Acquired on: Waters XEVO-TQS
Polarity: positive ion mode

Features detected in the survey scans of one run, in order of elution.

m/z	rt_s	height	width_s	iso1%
269.317	403	1.8e7	12	-
269.253	403	1.7e7	18	-
838.563	403	1.1e7	18	-
838.306	403	1.1e7	27	-
838.114	403	1.1e7	20	-
835.874	403	9.4e6	22	-
838.370	403	9.0e6	24	-
836.258	405	2.9e7	33	-
836.322	405	2.9e7	39	-
836.450	405	2.8e7	41	-
836.642	405	2.6e7	41	-
836.066	405	2.5e7	31	-
812.506	405	2.4e7	24	-
268.933	405	2.2e7	14	-
269.125	405	2.1e7	14	-
269.061	405	2.1e7	14	-
837.474	405	2.0e7	31	-
268.869	405	2.0e7	12	-
836.002	405	1.8e7	31	-
269.189	405	1.8e7	20	-
268.997	405	1.7e7	14	-
268.741	405	1.6e7	10	-
812.826	405	1.5e7	29	-
269.381	405	1.5e7	12	-
812.954	405	1.5e7	29	-
252.028	405	1.4e7	10	-
251.771	405	1.4e7	12	-
252.156	405	1.3e7	12	-
252.092	405	1.3e7	10	-
251.900	405	1.3e7	12	-
251.707	405	1.2e7	12	-
837.730	405	1.2e7	29	-
252.220	405	1.2e7	12	-
813.851	405	1.1e7	20	-
251.579	405	1.0e7	12	-
838.626	405	9.0e6	22	-
836.386	407	3.2e7	35	-
836.514	407	2.9e7	33	-
812.314	407	2.3e7	22	-
812.570	407	2.3e7	31	-
